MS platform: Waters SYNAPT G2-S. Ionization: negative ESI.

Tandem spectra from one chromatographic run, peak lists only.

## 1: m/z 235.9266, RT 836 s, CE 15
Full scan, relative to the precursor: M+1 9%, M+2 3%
strong (>30%): 102.9485 219.8606 146.9396 101.9406 149.9095 144.8719 146.9344 134.0487 101.9368 143.8974 144.9035
medium (5-30%): 145.9296 100.9320 190.9281 102.9409 160.8920 100.9159 190.9120

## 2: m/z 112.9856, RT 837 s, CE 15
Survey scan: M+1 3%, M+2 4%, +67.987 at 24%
strong (>30%): 60.7058

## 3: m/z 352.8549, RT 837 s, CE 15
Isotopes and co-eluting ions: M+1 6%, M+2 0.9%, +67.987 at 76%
strong (>30%): 206.8506 149.9078 239.9048 132.9042 250.8394 238.8404 129.0103
medium (5-30%): 128.8720 152.8883 102.9498 118.9431 166.9106 130.8909 150.9148 195.9148 222.8359 116.9293 146.9394

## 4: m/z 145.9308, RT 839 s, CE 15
strong (>30%): 106.3473 111.5861 120.8175 120.2977 120.8938 139.4272 85.5137 108.1168 123.0022

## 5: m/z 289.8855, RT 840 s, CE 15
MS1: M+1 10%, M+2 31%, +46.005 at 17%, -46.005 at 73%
strong (>30%): 226.8764 227.8857 103.9823 116.9341 207.8699 201.8867 208.8634 209.8737 225.8715
medium (5-30%): 245.8742 225.8628 207.8573 228.8791 145.8975 173.8946 227.8544 229.2310 240.7935

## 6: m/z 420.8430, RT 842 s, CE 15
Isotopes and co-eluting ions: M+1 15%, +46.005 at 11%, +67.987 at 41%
strong (>30%): 206.8492 146.9387 195.9124 151.9232 174.8783 218.8572 250.8405 218.8676
medium (5-30%): 204.8550 218.8726 149.9093 148.9019 204.8369 150.9162 234.8946 313.8329 294.8334 130.8894

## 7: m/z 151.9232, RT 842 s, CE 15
strong (>30%): 78.5914 136.9381 76.9693

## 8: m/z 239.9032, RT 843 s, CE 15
strong (>30%): 132.9044 150.9149 148.8991 143.9931 86.9763 76.9674
medium (5-30%): 113.0894 220.8280 131.1437 148.8943 224.8620 52.9515 174.9589 162.8961 161.8965 162.8902 174.8965 150.9067

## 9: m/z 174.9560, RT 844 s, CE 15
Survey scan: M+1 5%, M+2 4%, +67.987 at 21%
strong (>30%): 130.9684 118.9662 130.9641

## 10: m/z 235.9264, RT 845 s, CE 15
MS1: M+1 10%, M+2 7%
strong (>30%): 101.9409 102.9492 221.2127 219.8610 159.8966 102.9430 200.9011 220.8411
medium (5-30%): 198.8955 173.8745 221.8592

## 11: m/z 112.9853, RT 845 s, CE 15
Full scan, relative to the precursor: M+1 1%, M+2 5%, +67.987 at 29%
strong (>30%): 99.9252
medium (5-30%): 99.9287

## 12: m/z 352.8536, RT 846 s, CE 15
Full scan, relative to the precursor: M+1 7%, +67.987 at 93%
strong (>30%): 206.8488 174.8779 151.9252 192.9094 166.9083 131.8967 150.9157 164.9028 148.9011 164.9141 151.9218 204.8524 195.9128 239.9034 294.8309 158.8917 152.9221 250.8429

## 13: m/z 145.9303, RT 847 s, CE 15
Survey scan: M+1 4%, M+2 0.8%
strong (>30%): 68.7026 64.8757 91.2595 78.9294 52.8997 98.8096
medium (5-30%): 72.4201

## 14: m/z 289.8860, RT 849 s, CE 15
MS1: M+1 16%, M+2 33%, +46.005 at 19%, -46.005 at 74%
strong (>30%): 208.8680 145.8921 209.8763 227.8490 147.8942 243.8797
medium (5-30%): 213.0939 211.8651 227.8871 207.8609 225.8575 227.2004 147.8906

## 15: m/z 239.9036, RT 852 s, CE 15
strong (>30%): 148.9023 152.0667 232.8436 221.8656 132.9062 179.2240 78.9588 150.9155 130.9686
medium (5-30%): 222.8629 134.9045 121.0465 172.9925 151.8945 133.9026 223.8303 89.9367 192.9065

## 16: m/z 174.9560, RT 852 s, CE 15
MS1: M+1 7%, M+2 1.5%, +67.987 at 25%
strong (>30%): 160.8640 159.8940 146.9583 130.9660

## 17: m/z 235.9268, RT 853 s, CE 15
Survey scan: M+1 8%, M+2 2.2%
strong (>30%): 102.9509 148.8995 101.9406 145.9319 130.9085 149.9077 62.9621 102.9457 220.8646
medium (5-30%): 148.0031 159.8945 151.9049 146.9397 145.8916 156.8963 160.8945 201.8332 102.0921

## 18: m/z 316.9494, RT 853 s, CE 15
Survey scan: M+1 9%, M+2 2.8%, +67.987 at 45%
strong (>30%): 226.8805 208.8677 227.8872 210.2312 281.7952 272.8818 136.0529 229.8792 211.8605
medium (5-30%): 195.9243 225.8893 209.8764 281.8026

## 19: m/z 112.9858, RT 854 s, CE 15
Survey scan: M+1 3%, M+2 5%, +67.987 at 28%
strong (>30%): 99.9247

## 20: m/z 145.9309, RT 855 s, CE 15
strong (>30%): 103.9171 110.9780 110.9217 60.0838 140.0233 59.9904

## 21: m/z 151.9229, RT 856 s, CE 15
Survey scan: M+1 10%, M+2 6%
strong (>30%): 125.8874 132.9053

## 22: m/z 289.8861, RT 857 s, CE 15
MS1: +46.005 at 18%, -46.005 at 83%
strong (>30%): 227.8867 160.9246 209.8752 225.8688 229.8734 209.8677
medium (5-30%): 201.8933 201.1292 148.8908 244.8830 208.8596 207.8585 226.8749 227.8485 246.8885 208.8666

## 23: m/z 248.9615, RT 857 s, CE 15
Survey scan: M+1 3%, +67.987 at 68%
strong (>30%): 136.9217 160.9255
medium (5-30%): 180.8609 86.0020 229.8734

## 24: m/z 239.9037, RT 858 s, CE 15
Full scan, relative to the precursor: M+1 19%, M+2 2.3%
strong (>30%): 231.8834 169.8069 222.8610 170.1173 148.9010 224.8621 221.8594 149.9068 151.9156 168.9041 223.8633 131.8984
medium (5-30%): 126.8336 160.8806 134.9095 225.8690 225.8866 151.1247

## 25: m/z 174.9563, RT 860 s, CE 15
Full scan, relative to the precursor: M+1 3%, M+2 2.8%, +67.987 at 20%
strong (>30%): 58.9792

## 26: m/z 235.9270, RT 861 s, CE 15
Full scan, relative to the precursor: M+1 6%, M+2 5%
strong (>30%): 161.1366 102.9493 129.9041 104.9310 130.9110 147.8900 159.8939 145.9291 220.8591 218.8601 221.8609 203.8643
medium (5-30%): 101.9379 144.8895 139.8910

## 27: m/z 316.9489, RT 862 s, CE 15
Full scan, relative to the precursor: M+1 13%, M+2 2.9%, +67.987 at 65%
strong (>30%): 228.8956 226.8794 227.8858 210.8759 208.8668 300.7874
medium (5-30%): 117.9365 180.9137 226.8990 230.8891 228.9105 272.8846 138.9337 219.8599 282.7955

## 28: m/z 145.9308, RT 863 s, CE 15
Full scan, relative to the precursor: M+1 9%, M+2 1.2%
strong (>30%): 142.6380 75.3411 95.5375 80.7833 56.1138 83.4114
medium (5-30%): 63.9274 66.3414 84.2609 124.4014

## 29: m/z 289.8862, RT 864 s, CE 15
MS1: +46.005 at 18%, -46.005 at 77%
strong (>30%): 227.8851 227.8572 227.8477 207.8582
medium (5-30%): 269.8329 160.8924 209.8745 225.8528 245.8618 151.0497 245.8559 211.1202 126.0567 210.8662 245.8904 147.8910 170.8586 229.8523

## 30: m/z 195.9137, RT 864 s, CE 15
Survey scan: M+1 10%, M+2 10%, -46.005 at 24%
strong (>30%): 149.9066

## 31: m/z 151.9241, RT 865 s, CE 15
strong (>30%): 52.0624

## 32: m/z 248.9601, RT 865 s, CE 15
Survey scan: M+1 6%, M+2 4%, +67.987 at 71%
strong (>30%): 215.8299 206.0012 161.0015 112.9867 180.9167 186.0012

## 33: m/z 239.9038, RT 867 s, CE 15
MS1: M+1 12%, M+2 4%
strong (>30%): 148.9015 150.9167 146.9609
medium (5-30%): 132.9055 222.8591 216.7874 127.9265 164.8979 102.9720 223.8634 222.9245 203.8238 220.8574 222.8309 160.8968 207.8617 115.8886 131.8968

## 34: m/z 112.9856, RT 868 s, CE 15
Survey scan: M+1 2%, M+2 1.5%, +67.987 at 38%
strong (>30%): 99.9250 50.4996

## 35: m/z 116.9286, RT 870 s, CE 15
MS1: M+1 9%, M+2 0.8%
strong (>30%): 116.9268 99.9225

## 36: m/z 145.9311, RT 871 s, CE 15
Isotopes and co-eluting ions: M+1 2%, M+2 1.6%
strong (>30%): 124.1997 131.3426 133.3397 58.1869 119.0927 98.6422 90.2875 64.4730 84.2061
medium (5-30%): 70.3642

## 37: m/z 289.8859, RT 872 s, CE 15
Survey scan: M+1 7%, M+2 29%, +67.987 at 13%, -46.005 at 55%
strong (>30%): 147.8946 208.8649 207.8593 201.8687 227.8854 234.9216 245.8603
medium (5-30%): 150.9148 226.8727 201.8250 210.8563 228.8792 229.8692 208.8702 225.8727 272.8665 153.8799 246.8871

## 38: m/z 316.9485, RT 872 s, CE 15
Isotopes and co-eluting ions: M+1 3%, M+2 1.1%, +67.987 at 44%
strong (>30%): 208.8652 112.9855 227.8852 244.7322 162.9548 209.8733
medium (5-30%): 236.8252 226.8763 272.8819 225.8532 261.8622 78.9576 224.8800 228.8908 243.8834 270.8445 276.1046

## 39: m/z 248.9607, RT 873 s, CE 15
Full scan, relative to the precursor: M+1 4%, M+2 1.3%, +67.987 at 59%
strong (>30%): 166.8666 136.9259 166.8602

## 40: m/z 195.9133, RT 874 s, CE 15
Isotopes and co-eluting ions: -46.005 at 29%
strong (>30%): 116.9318

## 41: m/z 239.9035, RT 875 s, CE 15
strong (>30%): 150.9142 148.8996 149.9069 138.9836 168.8906 207.8583 96.9575 160.8934
medium (5-30%): 199.8034 147.8939 158.8918 174.9562 132.9048 177.9182 181.0020 220.8574 81.9286 127.0497

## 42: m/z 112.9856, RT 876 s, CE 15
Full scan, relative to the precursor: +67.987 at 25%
strong (>30%): 99.9241

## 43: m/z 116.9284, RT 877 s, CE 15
strong (>30%): 99.9253

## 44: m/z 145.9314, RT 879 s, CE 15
strong (>30%): 105.9151 57.0667 130.8436 52.9012 133.1056 116.9752

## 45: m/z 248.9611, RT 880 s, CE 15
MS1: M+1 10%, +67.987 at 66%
strong (>30%): 135.9129 212.8603 196.2891 96.9605 167.5690

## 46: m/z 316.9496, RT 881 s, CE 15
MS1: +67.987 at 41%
strong (>30%): 228.8976 209.8764 208.8667 226.8786 192.8761
medium (5-30%): 205.8692 276.0121 242.1098 237.7515 136.9228 215.9412 228.8894 210.8819 227.8828 280.8327

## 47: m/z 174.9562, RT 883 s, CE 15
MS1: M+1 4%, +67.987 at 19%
strong (>30%): 103.0661 146.9641 69.9375
medium (5-30%): 160.8935 130.9625 86.9790 97.9294

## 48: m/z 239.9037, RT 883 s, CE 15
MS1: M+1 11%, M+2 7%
strong (>30%): 150.9176 118.9652 222.8602 150.9251 153.1820 137.9358 222.8325 149.9068 130.9720 145.8916 78.9586 160.8935 86.9778 130.9666 151.9224 132.9035

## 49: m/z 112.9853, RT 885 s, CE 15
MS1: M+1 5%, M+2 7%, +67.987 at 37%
strong (>30%): 99.9251

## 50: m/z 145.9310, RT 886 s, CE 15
strong (>30%): 59.3474 127.5917 122.8110 120.1221 56.1148
medium (5-30%): 57.7179 88.5762

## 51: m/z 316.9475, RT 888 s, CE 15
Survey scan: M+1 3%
strong (>30%): 130.9660 227.8777 229.8975 226.8767 209.8825 281.8060 266.8240 121.9348 208.8704 235.8571 192.8699 228.8939 252.0973 254.8068 272.8848 204.2094 112.9869 156.9415

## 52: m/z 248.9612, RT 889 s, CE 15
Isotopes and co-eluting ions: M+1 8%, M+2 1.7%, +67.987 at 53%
strong (>30%): 180.9173 160.8961 117.9360 184.8794 136.9327
medium (5-30%): 188.8616 246.8831 136.9271

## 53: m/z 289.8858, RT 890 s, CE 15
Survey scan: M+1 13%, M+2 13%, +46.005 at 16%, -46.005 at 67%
strong (>30%): 225.8684 208.8656 209.8755 207.8593 204.8581 165.9010 209.8701 240.8092 227.8862 243.8661 148.9039
medium (5-30%): 243.8777 163.0384 228.8735 133.9035 270.8726 227.8462

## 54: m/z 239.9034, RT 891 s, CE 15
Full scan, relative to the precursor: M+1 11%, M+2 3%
strong (>30%): 207.8596 138.0958 160.8989 176.9163 161.9016 132.9050
medium (5-30%): 144.1781 172.1714 151.9205 186.7767 222.8631 126.9428 134.9015 177.9169 86.9742 162.0566 221.8608 222.8529

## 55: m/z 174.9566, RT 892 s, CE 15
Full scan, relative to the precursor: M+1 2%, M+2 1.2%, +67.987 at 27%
strong (>30%): 134.6918 138.5367 144.3014

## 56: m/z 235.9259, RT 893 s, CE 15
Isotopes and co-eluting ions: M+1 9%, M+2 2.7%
strong (>30%): 102.9457 101.9392 220.8634
medium (5-30%): 131.8958 145.9317 218.8561 159.8924 160.8947

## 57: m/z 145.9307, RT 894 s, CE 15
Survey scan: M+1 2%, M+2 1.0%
strong (>30%): 92.9181 100.1147 57.0859

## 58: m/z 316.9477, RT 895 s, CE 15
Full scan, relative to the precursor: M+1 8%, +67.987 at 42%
strong (>30%): 228.8923 208.8685 227.8874 266.2749 180.9137 209.8730 148.0519 210.8829 281.8257
medium (5-30%): 244.8869 143.9944 112.9855 227.8815 210.8718 272.8898 272.8806 136.9216 220.9365

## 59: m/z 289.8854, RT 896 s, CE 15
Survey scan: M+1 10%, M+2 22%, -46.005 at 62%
strong (>30%): 225.8726 227.8859 226.8781 227.8520 208.8671 157.9004
medium (5-30%): 245.8623 150.8942 226.8676 209.8730 209.8638 178.9035 116.9279 231.8656

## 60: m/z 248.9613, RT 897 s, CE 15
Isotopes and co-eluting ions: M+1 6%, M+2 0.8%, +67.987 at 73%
strong (>30%): 148.8908 135.9156 225.1131 116.9467

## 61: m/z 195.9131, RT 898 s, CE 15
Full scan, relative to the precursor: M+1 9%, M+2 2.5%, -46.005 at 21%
strong (>30%): 76.9690

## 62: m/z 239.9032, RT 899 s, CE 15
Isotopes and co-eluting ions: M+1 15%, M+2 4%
strong (>30%): 149.9061 130.9662 118.9673 162.8932 201.9490 115.9139 192.9039 112.9877 150.9169 146.9622 132.9060 102.9719 93.0340 207.8540 222.8663 234.8398 176.9301 76.9690

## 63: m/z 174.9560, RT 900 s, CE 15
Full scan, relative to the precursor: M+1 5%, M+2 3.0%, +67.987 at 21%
strong (>30%): 84.9604 118.9638

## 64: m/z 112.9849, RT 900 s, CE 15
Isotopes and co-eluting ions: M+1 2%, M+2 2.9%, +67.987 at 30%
strong (>30%): 99.9246
